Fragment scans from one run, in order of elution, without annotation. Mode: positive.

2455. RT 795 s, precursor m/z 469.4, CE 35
(213.2 12.88%) (226.1 14.31%) (307.0 14.45%) (335.0 27.20%) (336.1 28.39%) (337.0 24.77%) (340.1 34.57%) (350.9 23.16%) (358.0 15.30%) (372.3 28.42%) (394.7 14.16%) (412.4 63.77%) (451.1 100.00%) (455.8 22.69%)

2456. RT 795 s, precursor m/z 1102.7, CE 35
(485.4 15.59%) (486.4 17.79%) (607.3 13.11%) (647.3 36.69%) (648.3 21.52%) (665.3 100.00%) (666.3 79.54%) (892.5 9.28%) (971.5 11.86%) (989.5 7.08%) (1043.5 10.78%) (1044.5 16.52%) (1083.7 11.77%) (1084.6 39.18%)

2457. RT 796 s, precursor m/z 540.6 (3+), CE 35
(308.3 8.84%) (336.1 100.00%) (346.3 12.03%) (349.2 9.13%) (381.2 10.45%) (411.0 82.18%) (443.0 27.66%) (447.1 8.94%) (465.1 19.02%) (507.2 10.59%) (522.1 30.83%) (523.3 12.48%) (529.3 9.35%) (736.3 26.37%)

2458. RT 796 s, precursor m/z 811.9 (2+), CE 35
(666.7 11.33%) (680.3 48.24%) (681.0 24.66%) (722.8 13.23%) (736.9 100.00%) (737.6 40.16%) (788.4 12.19%) (789.1 10.48%) (794.1 7.07%) (1066.6 8.04%) (1164.5 7.20%) (1165.6 17.38%) (1166.6 8.70%) (1222.6 7.60%)

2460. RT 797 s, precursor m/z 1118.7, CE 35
(500.2 62.06%) (1008.6 100.00%) (1074.4 12.06%)

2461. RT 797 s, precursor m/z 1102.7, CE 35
(485.3 22.50%) (486.4 19.68%) (487.4 5.29%) (607.3 9.39%) (647.3 25.95%) (648.3 20.42%) (665.3 100.00%) (666.3 61.77%) (891.5 5.52%) (892.4 13.71%) (1043.4 12.07%) (1044.4 21.42%) (1083.6 17.50%) (1084.6 39.06%)

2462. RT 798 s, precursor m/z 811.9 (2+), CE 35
(666.2 11.68%) (667.0 5.97%) (679.8 11.57%) (680.5 55.62%) (723.0 17.80%) (736.8 100.00%) (737.5 47.34%) (788.5 27.83%) (793.7 9.36%) (1066.5 6.16%) (1164.6 6.81%) (1165.6 19.03%) (1166.5 8.95%) (1222.6 7.40%)

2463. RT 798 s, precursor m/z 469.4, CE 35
(179.0 9.80%) (241.2 10.38%) (249.1 28.59%) (297.1 21.56%) (312.4 11.17%) (335.3 9.28%) (340.2 63.43%) (350.1 20.74%) (361.3 16.49%) (409.6 19.23%) (412.8 33.62%) (419.1 27.00%) (427.7 17.00%) (451.1 100.00%)

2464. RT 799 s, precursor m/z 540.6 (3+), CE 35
(278.4 13.24%) (308.5 14.28%) (310.1 17.54%) (336.2 77.20%) (337.2 12.85%) (411.3 60.25%) (465.2 21.14%) (504.7 14.55%) (517.8 16.49%) (522.2 38.65%) (523.4 32.32%) (680.0 11.63%) (736.2 100.00%) (737.1 12.29%)

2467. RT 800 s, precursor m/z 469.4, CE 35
(179.0 31.64%) (307.0 25.56%) (321.2 42.46%) (353.6 54.35%) (369.3 60.06%) (412.0 30.83%) (413.1 25.61%) (421.5 100.00%) (425.2 39.55%) (439.2 41.67%) (447.4 45.87%) (450.9 64.84%) (453.7 67.63%) (460.0 41.72%)

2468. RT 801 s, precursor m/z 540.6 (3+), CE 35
(231.3 34.06%) (336.0 100.00%) (341.3 24.33%) (349.1 35.28%) (407.1 61.38%) (411.1 85.50%) (443.5 46.95%) (509.7 37.04%) (522.2 49.51%) (523.2 30.20%) (528.7 85.64%) (574.3 28.88%) (736.4 64.99%) (737.1 26.00%)

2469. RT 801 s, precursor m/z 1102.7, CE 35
(339.2 10.08%) (485.5 18.49%) (486.4 21.40%) (607.3 8.09%) (608.3 7.60%) (647.3 38.48%) (648.3 31.13%) (665.3 100.00%) (666.2 90.53%) (892.5 9.28%) (970.4 7.50%) (1044.4 26.42%) (1083.6 10.16%) (1084.6 59.33%)

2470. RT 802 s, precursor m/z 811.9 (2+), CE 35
(666.3 8.00%) (680.4 44.34%) (722.9 7.26%) (736.9 100.00%) (737.9 8.11%) (788.5 19.20%) (793.4 5.16%) (794.1 6.29%) (802.2 6.28%) (1066.5 4.78%) (1164.7 6.59%) (1165.7 10.60%) (1166.6 6.17%) (1222.6 4.85%)

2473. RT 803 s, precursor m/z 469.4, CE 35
(249.1 21.20%) (306.0 13.49%) (340.1 53.42%) (352.4 12.99%) (354.1 16.67%) (394.1 20.40%) (403.1 20.43%) (412.9 14.03%) (425.0 15.94%) (451.0 100.00%) (453.0 22.83%) (455.7 22.97%) (458.1 16.88%) (460.6 21.84%)

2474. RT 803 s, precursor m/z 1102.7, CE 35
(485.3 21.39%) (486.2 22.09%) (607.3 9.59%) (608.3 9.84%) (647.3 21.91%) (648.2 28.34%) (665.3 96.39%) (666.3 100.00%) (891.7 8.16%) (892.5 14.51%) (1044.5 25.22%) (1074.6 7.78%) (1083.7 14.29%) (1084.7 44.80%)

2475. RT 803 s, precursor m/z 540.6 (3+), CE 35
(187.4 14.37%) (310.0 16.91%) (319.1 10.64%) (327.1 9.94%) (336.0 32.45%) (336.8 13.07%) (411.2 100.00%) (412.2 49.00%) (425.0 11.49%) (465.3 33.08%) (521.7 11.49%) (659.7 12.67%) (736.5 94.19%) (810.7 8.84%)

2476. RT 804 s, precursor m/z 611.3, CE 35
(195.1 13.10%) (366.2 12.08%) (368.4 6.54%) (369.3 10.07%) (397.3 42.92%) (398.3 100.00%) (399.3 16.59%) (436.3 7.89%) (437.2 10.58%) (448.3 43.24%) (449.2 93.41%) (450.2 18.73%) (578.3 30.40%) (579.2 8.67%)

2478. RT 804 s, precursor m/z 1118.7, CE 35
(957.8 100.00%)

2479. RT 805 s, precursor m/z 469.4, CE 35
(231.3 21.18%) (241.3 25.59%) (307.2 35.01%) (325.1 31.05%) (340.2 81.88%) (354.2 30.79%) (389.1 19.30%) (409.1 30.13%) (411.8 23.56%) (412.9 28.61%) (450.9 100.00%) (451.5 21.17%) (455.8 30.13%) (460.4 20.90%)

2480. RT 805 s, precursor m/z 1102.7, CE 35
(485.3 23.78%) (486.3 17.11%) (607.2 11.12%) (647.2 26.76%) (648.3 21.23%) (665.3 100.00%) (666.2 73.49%) (891.4 7.04%) (892.5 15.70%) (893.5 6.72%) (1043.5 12.56%) (1044.5 24.68%) (1083.7 18.18%) (1084.7 38.60%)

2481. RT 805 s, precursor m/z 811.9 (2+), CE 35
(666.2 13.90%) (667.0 7.01%) (680.5 66.11%) (722.9 13.16%) (723.6 6.80%) (736.8 100.00%) (737.5 45.31%) (788.6 25.59%) (794.1 7.98%) (802.2 7.57%) (1066.6 7.63%) (1164.6 8.10%) (1165.6 18.41%) (1166.6 8.18%)

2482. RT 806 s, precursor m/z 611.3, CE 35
(195.1 13.56%) (366.3 11.71%) (368.3 7.04%) (369.2 8.18%) (397.3 51.66%) (398.3 96.34%) (399.3 16.77%) (436.3 7.37%) (437.2 11.12%) (448.2 41.75%) (449.2 100.00%) (450.2 17.61%) (578.3 33.98%) (579.3 7.83%)

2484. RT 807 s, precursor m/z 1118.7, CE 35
(802.0 18.86%) (1048.1 100.00%)

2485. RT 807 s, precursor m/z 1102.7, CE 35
(339.2 6.11%) (485.3 21.40%) (486.3 21.42%) (607.3 8.05%) (647.3 24.95%) (648.4 13.13%) (665.3 100.00%) (666.4 52.98%) (891.6 6.70%) (892.5 11.01%) (1043.4 9.58%) (1044.4 19.20%) (1083.6 17.50%) (1084.6 28.34%)

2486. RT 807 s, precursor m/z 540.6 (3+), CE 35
(204.0 8.27%) (233.3 11.27%) (308.2 10.86%) (336.2 66.65%) (342.2 9.27%) (344.1 10.17%) (393.4 13.24%) (411.1 100.00%) (412.1 13.90%) (465.1 30.37%) (494.8 13.06%) (522.1 26.17%) (627.4 11.97%) (736.5 47.83%)

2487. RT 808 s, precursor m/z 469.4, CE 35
(178.7 16.03%) (289.1 27.71%) (308.4 15.20%) (340.1 74.76%) (362.8 15.45%) (367.1 18.32%) (379.8 20.79%) (389.0 26.15%) (394.1 28.37%) (412.4 33.94%) (424.6 18.16%) (425.4 21.59%) (450.9 100.00%) (452.2 19.64%)

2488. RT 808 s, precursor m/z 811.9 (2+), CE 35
(666.2 8.65%) (680.3 31.59%) (681.0 17.65%) (722.8 9.25%) (723.5 5.27%) (737.0 100.00%) (738.0 7.27%) (788.6 18.53%) (793.7 9.07%) (802.2 5.98%) (1164.5 6.77%) (1165.6 14.71%) (1166.6 6.73%) (1222.6 6.01%)

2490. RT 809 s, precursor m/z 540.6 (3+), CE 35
(208.4 7.86%) (233.1 14.79%) (278.0 6.39%) (336.0 16.83%) (393.1 14.51%) (397.3 7.02%) (411.2 100.00%) (412.0 12.88%) (465.1 14.07%) (473.3 6.44%) (485.3 7.37%) (486.4 6.38%) (522.2 20.62%) (672.4 7.82%)

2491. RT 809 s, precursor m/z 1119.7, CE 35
(820.2 26.46%) (861.1 46.83%) (914.4 100.00%)

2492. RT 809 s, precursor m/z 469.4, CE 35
(155.3 16.36%) (161.9 11.54%) (279.2 8.89%) (298.9 13.87%) (308.1 15.44%) (325.0 10.19%) (335.1 13.95%) (340.0 25.68%) (408.2 10.37%) (419.9 27.27%) (432.9 18.21%) (439.1 14.28%) (451.1 100.00%) (459.7 14.07%)

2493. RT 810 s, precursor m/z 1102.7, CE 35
(339.1 9.69%) (485.3 34.91%) (486.3 17.85%) (607.3 11.10%) (608.3 8.59%) (647.3 36.18%) (648.4 26.95%) (665.3 100.00%) (666.4 98.68%) (892.4 20.36%) (1043.7 13.95%) (1044.5 32.06%) (1083.8 28.88%) (1084.6 47.07%)

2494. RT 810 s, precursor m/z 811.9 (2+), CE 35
(666.2 13.64%) (680.4 72.22%) (681.4 11.04%) (723.1 20.43%) (736.8 100.00%) (737.5 83.30%) (788.3 13.87%) (789.0 21.86%) (793.7 8.45%) (802.2 9.23%) (1164.5 8.71%) (1165.6 20.65%) (1166.5 11.68%) (1222.6 9.68%)

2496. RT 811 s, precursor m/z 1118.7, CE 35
(488.3 33.69%) (627.6 43.38%) (929.3 100.00%) (957.5 42.26%) (1019.7 22.85%) (1100.4 6.04%)

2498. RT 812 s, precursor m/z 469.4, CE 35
(242.2 12.03%) (286.1 14.54%) (290.1 18.71%) (336.2 13.31%) (340.0 42.14%) (354.2 19.81%) (371.1 20.65%) (394.1 31.10%) (402.9 33.94%) (411.1 12.49%) (412.5 21.53%) (430.1 25.71%) (437.4 13.56%) (451.1 100.00%)

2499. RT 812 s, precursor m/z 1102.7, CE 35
(485.2 28.22%) (486.2 30.81%) (607.2 9.01%) (647.3 31.64%) (648.4 22.60%) (665.2 100.00%) (666.4 94.87%) (892.5 12.51%) (971.6 11.62%) (989.5 8.20%) (1043.9 15.36%) (1044.6 18.75%) (1083.6 12.78%) (1084.6 50.73%)

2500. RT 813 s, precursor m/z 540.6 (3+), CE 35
(305.2 14.14%) (310.2 22.88%) (336.1 66.16%) (393.8 15.66%) (397.1 14.62%) (411.2 100.00%) (452.9 14.38%) (479.2 33.25%) (499.2 16.55%) (522.2 56.05%) (566.1 20.47%) (709.9 15.31%) (723.4 13.33%) (736.4 63.43%)

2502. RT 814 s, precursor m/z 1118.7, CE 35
(906.6 100.00%)

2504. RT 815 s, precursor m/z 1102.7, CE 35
(339.3 9.72%) (485.3 15.22%) (486.3 18.73%) (607.3 7.97%) (647.3 25.68%) (648.3 26.32%) (665.2 100.00%) (666.3 72.56%) (892.5 12.70%) (893.5 6.90%) (971.5 7.28%) (1044.6 26.15%) (1083.7 10.45%) (1084.6 35.69%)

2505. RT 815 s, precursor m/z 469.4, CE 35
(179.2 9.09%) (307.0 10.15%) (308.2 21.96%) (311.2 5.22%) (321.9 5.29%) (340.1 100.00%) (371.0 5.33%) (392.9 8.84%) (394.0 10.27%) (412.4 11.26%) (425.2 10.94%) (450.2 19.46%) (451.1 14.82%) (452.4 6.24%)

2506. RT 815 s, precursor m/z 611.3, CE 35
(195.1 13.94%) (236.2 6.65%) (366.2 12.23%) (369.2 8.45%) (397.4 50.15%) (398.3 97.90%) (399.4 15.22%) (436.2 6.68%) (437.2 12.48%) (448.2 42.55%) (449.2 100.00%) (450.2 17.43%) (578.2 34.59%) (579.3 7.68%)

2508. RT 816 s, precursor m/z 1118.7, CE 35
(665.5 100.00%) (765.4 53.22%) (1033.6 25.68%)

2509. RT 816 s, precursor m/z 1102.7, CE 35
(485.3 24.07%) (486.3 16.74%) (607.3 9.28%) (647.3 26.00%) (648.3 20.10%) (665.3 100.00%) (666.4 86.43%) (891.5 6.86%) (892.5 7.98%) (971.5 10.26%) (1043.5 10.30%) (1044.4 21.00%) (1083.6 13.89%) (1084.5 36.82%)

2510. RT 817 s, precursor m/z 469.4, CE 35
(162.2 6.56%) (179.0 15.92%) (308.2 13.10%) (324.1 5.92%) (340.2 100.00%) (371.2 6.30%) (387.7 8.58%) (394.1 11.76%) (421.4 7.46%) (432.9 5.85%) (434.2 12.90%) (436.8 7.76%) (451.1 16.09%) (461.2 7.39%)

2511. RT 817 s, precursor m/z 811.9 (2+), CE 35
(666.2 9.54%) (680.4 42.38%) (681.5 5.78%) (722.9 8.15%) (728.1 5.37%) (737.0 100.00%) (737.9 9.16%) (788.7 19.81%) (793.6 7.72%) (794.6 5.34%) (1164.5 5.30%) (1165.5 13.57%) (1166.6 7.30%) (1222.5 5.65%)

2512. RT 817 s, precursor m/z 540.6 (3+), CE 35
(298.8 37.01%) (320.0 23.94%) (365.2 29.13%) (383.8 23.74%) (411.2 100.00%) (423.4 29.10%) (465.2 32.45%) (472.0 34.96%) (495.1 41.99%) (497.8 86.67%) (510.3 30.98%) (519.8 85.21%) (523.1 74.90%) (736.2 71.29%)

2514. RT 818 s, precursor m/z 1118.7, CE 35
(487.3 33.79%) (827.4 35.45%) (984.2 100.00%) (1020.4 44.43%)

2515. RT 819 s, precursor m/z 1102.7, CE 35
(485.3 22.55%) (486.4 25.00%) (607.4 14.76%) (647.3 23.97%) (648.4 26.27%) (665.2 100.00%) (666.2 93.80%) (892.4 15.34%) (971.6 10.70%) (1043.8 17.40%) (1044.6 20.02%) (1074.4 8.48%) (1083.7 21.12%) (1084.7 45.24%)

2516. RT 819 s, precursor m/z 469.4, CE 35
(162.2 24.72%) (179.1 31.52%) (179.9 17.70%) (239.4 21.50%) (335.8 22.27%) (340.2 100.00%) (350.2 21.55%) (371.3 29.39%) (412.3 24.66%) (414.0 36.21%) (417.3 22.11%) (423.2 22.95%) (426.7 45.92%) (451.0 61.91%)

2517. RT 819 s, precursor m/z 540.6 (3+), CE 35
(178.9 55.27%) (203.1 45.34%) (233.4 36.94%) (336.0 46.73%) (394.2 36.87%) (411.1 90.67%) (412.3 52.93%) (427.4 42.36%) (501.9 81.69%) (522.4 68.07%) (628.3 37.23%) (709.7 38.01%) (736.3 78.71%) (1028.7 100.00%)

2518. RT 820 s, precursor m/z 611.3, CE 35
(195.2 12.12%) (365.2 7.40%) (366.2 8.45%) (369.2 10.56%) (397.4 45.68%) (398.3 92.33%) (399.3 23.97%) (436.3 7.89%) (437.2 13.35%) (448.2 42.26%) (449.2 100.00%) (450.3 24.66%) (578.3 25.90%) (579.3 14.72%)

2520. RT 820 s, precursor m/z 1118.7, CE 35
(887.7 84.42%) (888.8 100.00%) (904.5 23.58%)

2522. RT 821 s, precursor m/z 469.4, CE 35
(223.2 40.72%) (321.5 27.61%) (335.9 38.18%) (340.1 100.00%) (359.7 46.26%) (361.6 31.45%) (388.8 37.28%) (405.0 25.59%) (412.3 22.50%) (423.1 21.40%) (427.4 21.53%) (434.2 38.23%) (444.3 65.43%) (451.3 49.73%)

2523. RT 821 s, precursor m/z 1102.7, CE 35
(485.3 18.40%) (486.4 19.29%) (607.3 10.82%) (608.4 6.46%) (647.3 22.62%) (648.3 21.08%) (665.3 100.00%) (666.4 79.64%) (891.4 7.54%) (892.4 10.00%) (989.5 6.50%) (1044.5 23.10%) (1083.5 16.56%) (1084.6 38.94%)

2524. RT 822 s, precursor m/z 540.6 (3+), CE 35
(327.4 36.30%) (339.3 33.67%) (343.3 28.49%) (405.8 29.69%) (411.2 76.22%) (443.3 40.77%) (505.0 29.88%) (506.9 36.67%) (522.2 46.66%) (523.5 66.36%) (581.0 36.57%) (736.5 100.00%) (786.5 22.83%) (1221.8 26.25%)

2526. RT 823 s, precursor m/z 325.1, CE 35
(146.1 100.00%) (212.3 1.20%) (268.2 38.57%) (269.3 17.07%) (306.1 2.24%) (307.0 11.08%) (307.9 83.11%)

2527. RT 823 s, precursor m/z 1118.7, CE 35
(610.0 16.85%) (664.1 42.92%) (872.6 100.00%) (1118.9 16.88%)

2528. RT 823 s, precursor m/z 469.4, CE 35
(239.3 76.90%) (288.2 42.97%) (307.0 49.76%) (330.5 25.00%) (340.3 57.37%) (371.1 56.98%) (381.1 19.27%) (394.2 95.61%) (395.9 23.25%) (412.7 51.81%) (423.4 62.84%) (442.3 17.58%) (451.3 100.00%) (459.9 88.92%)

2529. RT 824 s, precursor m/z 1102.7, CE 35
(339.2 7.88%) (485.3 24.10%) (486.3 23.46%) (607.2 13.31%) (647.3 25.29%) (648.4 26.22%) (665.3 100.00%) (666.4 74.02%) (892.4 12.81%) (971.4 7.68%) (1043.5 9.12%) (1044.4 19.68%) (1083.6 12.78%) (1084.7 41.33%)

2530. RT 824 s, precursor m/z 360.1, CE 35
(117.1 5.60%) (135.1 12.16%) (163.1 5.05%) (180.9 100.00%) (341.4 2.11%) (342.3 11.84%) (342.9 7.99%) (350.9 1.03%)

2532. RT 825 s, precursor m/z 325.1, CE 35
(146.1 100.00%) (268.2 29.69%) (269.3 12.89%) (306.2 1.91%) (307.1 19.14%) (308.0 78.17%)

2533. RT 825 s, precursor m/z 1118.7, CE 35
(878.1 100.00%)

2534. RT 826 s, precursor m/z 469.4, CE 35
(261.2 40.65%) (265.9 44.34%) (304.2 45.61%) (306.8 55.62%) (334.9 91.02%) (366.4 44.19%) (403.5 30.00%) (412.4 38.40%) (422.9 40.16%) (427.6 47.53%) (429.5 70.17%) (444.8 53.27%) (451.2 100.00%) (454.5 31.42%)

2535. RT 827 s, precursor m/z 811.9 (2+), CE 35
(666.2 9.57%) (680.2 45.97%) (681.0 29.69%) (722.8 10.77%) (723.5 7.23%) (736.8 100.00%) (737.5 49.15%) (788.4 15.62%) (789.1 10.50%) (793.9 10.65%) (802.1 7.06%) (1066.6 8.11%) (1165.6 15.12%) (1166.7 6.95%)

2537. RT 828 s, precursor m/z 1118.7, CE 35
(347.1 73.88%) (429.3 28.08%) (924.5 100.00%)

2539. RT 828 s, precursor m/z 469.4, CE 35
(201.2 9.30%) (228.2 18.76%) (286.4 7.81%) (311.4 11.75%) (321.8 8.82%) (340.0 7.46%) (350.9 16.05%) (368.6 6.78%) (389.0 18.32%) (423.1 21.03%) (450.9 100.00%) (452.0 10.25%) (453.9 24.23%) (461.0 8.98%)

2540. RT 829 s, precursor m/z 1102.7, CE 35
(339.3 6.58%) (485.3 27.08%) (486.2 16.55%) (607.2 10.44%) (647.3 29.61%) (648.4 21.57%) (665.3 100.00%) (666.4 55.66%) (875.3 5.41%) (892.4 13.75%) (1043.3 13.61%) (1044.4 15.53%) (1083.6 18.97%) (1084.6 31.57%)

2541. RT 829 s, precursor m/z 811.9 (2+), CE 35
(666.4 14.15%) (680.2 37.94%) (681.0 24.26%) (723.1 15.17%) (736.8 100.00%) (737.6 37.11%) (788.3 16.98%) (789.0 9.57%) (793.7 10.21%) (802.2 7.39%) (1066.5 6.45%) (1164.6 7.59%) (1165.6 14.87%) (1166.6 7.83%)

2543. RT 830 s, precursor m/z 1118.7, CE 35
(524.1 19.87%) (664.3 10.80%) (877.8 100.00%) (1082.3 32.03%)

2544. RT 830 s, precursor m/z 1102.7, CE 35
(485.2 19.93%) (486.2 15.65%) (607.3 8.54%) (647.3 31.96%) (648.4 20.07%) (665.3 100.00%) (666.4 71.29%) (891.5 6.64%) (892.5 9.88%) (971.6 6.59%) (1043.3 6.98%) (1044.4 22.79%) (1083.5 15.58%) (1084.5 30.42%)

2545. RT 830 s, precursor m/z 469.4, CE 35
(281.3 30.03%) (302.5 72.75%) (306.9 36.96%) (335.1 92.77%) (349.1 61.13%) (353.2 34.45%) (371.4 32.89%) (380.1 32.52%) (420.4 34.42%) (423.3 84.38%) (424.2 39.43%) (431.0 100.00%) (451.1 89.01%) (456.2 33.50%)

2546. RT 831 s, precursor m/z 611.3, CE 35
(195.1 13.22%) (196.1 7.22%) (366.3 11.16%) (369.2 10.02%) (397.3 47.24%) (398.3 97.71%) (399.3 23.89%) (436.2 6.72%) (437.2 12.51%) (448.3 44.04%) (449.2 100.00%) (450.3 25.37%) (578.2 30.91%) (579.3 10.75%)

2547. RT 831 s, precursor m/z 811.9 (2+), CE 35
(666.6 14.11%) (680.3 53.76%) (681.1 21.92%) (722.8 10.99%) (723.5 9.64%) (736.8 100.00%) (737.5 56.54%) (788.6 23.13%) (793.7 9.95%) (1066.5 8.60%) (1164.6 10.33%) (1165.6 20.15%) (1166.6 7.67%) (1222.7 7.39%)

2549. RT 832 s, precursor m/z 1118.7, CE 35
(1068.6 100.00%) (1100.2 25.61%)

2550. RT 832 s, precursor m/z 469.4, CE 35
(245.2 13.50%) (297.2 13.64%) (307.0 48.17%) (307.8 12.84%) (313.1 11.10%) (335.1 18.16%) (340.1 17.11%) (354.2 18.14%) (371.7 19.27%) (377.2 19.12%) (395.1 14.58%) (412.4 21.39%) (423.4 20.45%) (451.2 100.00%)

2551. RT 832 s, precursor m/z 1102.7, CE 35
(485.3 23.39%) (486.3 14.49%) (607.4 9.74%) (608.3 6.58%) (647.3 30.35%) (648.4 15.25%) (665.3 100.00%) (666.3 60.50%) (891.4 5.89%) (892.4 13.17%) (1043.5 13.07%) (1044.4 19.35%) (1083.6 18.26%) (1084.6 29.57%)

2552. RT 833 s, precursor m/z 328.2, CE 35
(103.1 11.25%) (118.1 37.28%) (148.2 26.61%) (149.1 47.34%) (166.1 96.88%) (180.3 1.40%) (252.1 1.23%) (284.1 18.92%) (286.1 1.23%) (295.0 1.85%) (309.0 3.17%) (309.8 11.54%) (310.7 100.00%) (318.8 1.79%)

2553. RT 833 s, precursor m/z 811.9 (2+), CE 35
(666.3 12.79%) (667.2 7.55%) (680.2 46.85%) (681.0 28.34%) (722.8 11.07%) (736.8 100.00%) (737.5 56.45%) (788.5 20.40%) (789.2 10.98%) (794.1 11.38%) (1164.7 10.01%) (1165.6 17.52%) (1166.6 9.12%) (1222.7 7.98%)

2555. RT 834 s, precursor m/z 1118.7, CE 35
(558.5 64.36%) (654.0 100.00%) (833.0 17.65%) (942.2 65.97%) (971.8 30.98%) (1008.6 23.55%)

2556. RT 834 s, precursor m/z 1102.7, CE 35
(339.3 7.33%) (485.3 29.22%) (486.2 15.69%) (487.2 5.02%) (607.3 11.76%) (647.3 24.88%) (648.3 20.62%) (665.3 100.00%) (666.4 68.60%) (892.5 7.93%) (1043.5 11.33%) (1044.5 16.80%) (1083.5 11.73%) (1084.7 35.82%)

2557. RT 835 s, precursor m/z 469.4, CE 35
(162.2 32.93%) (221.1 31.69%) (307.0 37.52%) (322.1 44.31%) (335.2 23.14%) (340.2 37.08%) (341.3 54.49%) (352.8 24.12%) (365.9 28.86%) (372.0 33.76%) (373.4 35.35%) (425.2 51.32%) (451.3 100.00%) (460.0 87.70%)

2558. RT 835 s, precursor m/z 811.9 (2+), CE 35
(666.2 12.07%) (667.1 9.14%) (680.2 50.20%) (681.0 36.04%) (722.8 9.91%) (723.6 11.56%) (736.8 100.00%) (737.5 72.36%) (788.6 26.15%) (794.0 9.14%) (1066.5 10.46%) (1165.7 19.80%) (1166.6 8.00%) (1222.8 8.11%)

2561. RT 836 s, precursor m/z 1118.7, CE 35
(344.4 28.44%) (540.4 21.55%) (876.3 14.66%) (986.6 100.00%) (1028.5 67.63%) (1072.6 60.94%)

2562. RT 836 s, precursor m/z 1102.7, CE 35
(339.2 9.54%) (485.3 19.90%) (486.2 16.37%) (607.3 12.04%) (647.2 28.32%) (648.3 16.31%) (665.3 100.00%) (666.3 56.30%) (891.3 5.94%) (892.3 9.74%) (1043.3 16.65%) (1044.5 11.95%) (1083.5 17.53%) (1084.5 29.22%)

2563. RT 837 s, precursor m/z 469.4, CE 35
(235.4 13.12%) (239.1 33.81%) (243.0 20.74%) (297.3 41.89%) (316.8 14.14%) (331.1 24.40%) (349.1 17.16%) (367.0 20.08%) (413.1 27.44%) (425.3 21.37%) (430.7 15.38%) (451.3 100.00%) (452.6 13.60%) (461.0 39.21%)

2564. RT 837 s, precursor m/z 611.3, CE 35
(195.1 12.71%) (365.2 6.30%) (366.2 10.44%) (369.3 11.64%) (397.2 44.19%) (398.3 98.34%) (399.2 16.24%) (436.2 6.21%) (437.2 12.85%) (448.3 42.65%) (449.3 100.00%) (450.3 17.00%) (578.3 34.28%) (579.3 8.73%)

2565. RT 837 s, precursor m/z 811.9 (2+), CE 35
(666.3 8.30%) (680.3 48.80%) (680.9 19.51%) (722.9 13.98%) (736.8 100.00%) (737.4 38.01%) (738.1 8.34%) (788.3 15.70%) (789.1 11.94%) (794.0 12.44%) (802.1 8.52%) (1066.5 9.26%) (1165.6 20.53%) (1166.6 9.27%)

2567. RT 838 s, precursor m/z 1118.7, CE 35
(344.3 16.11%) (476.7 12.76%) (690.3 24.15%) (772.2 46.80%) (968.6 100.00%) (986.5 41.50%)

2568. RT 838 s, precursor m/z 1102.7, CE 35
(339.1 7.70%) (485.2 24.72%) (486.2 17.32%) (607.3 13.28%) (647.3 24.91%) (648.3 20.42%) (665.3 100.00%) (666.3 57.86%) (891.4 9.83%) (892.3 14.33%) (1043.5 13.34%) (1044.4 14.60%) (1083.6 15.45%) (1084.6 24.73%)

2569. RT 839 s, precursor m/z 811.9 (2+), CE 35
(666.5 11.87%) (680.3 33.03%) (681.1 14.95%) (722.8 8.69%) (737.0 100.00%) (737.9 8.38%) (788.5 17.03%) (793.7 7.74%) (802.2 6.65%) (1066.5 5.44%) (1164.5 6.71%) (1165.6 12.71%) (1166.6 5.78%) (1222.6 6.29%)

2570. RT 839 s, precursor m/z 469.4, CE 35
(159.1 7.97%) (213.3 6.68%) (249.0 7.87%) (271.2 7.11%) (273.1 11.03%) (316.6 26.95%) (322.0 8.76%) (345.9 7.03%) (395.2 10.79%) (406.9 14.15%) (412.3 16.65%) (428.0 13.27%) (433.2 7.32%) (451.2 100.00%)

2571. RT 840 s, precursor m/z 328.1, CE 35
(118.0 41.33%) (148.1 18.01%) (166.0 100.00%) (284.0 9.93%) (295.0 1.55%) (310.1 7.95%)

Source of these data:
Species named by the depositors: Brassica oleracea var. capitata
Acquired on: LTQ-FT (Thermo Fisher Scientific)
Sample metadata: tissue: leaf; treatment: 0t compost; cultivar: YR Seisyun; organism: Brassica oleracea var. capitata
Dataset: Effect of compost for cabbage metabolites
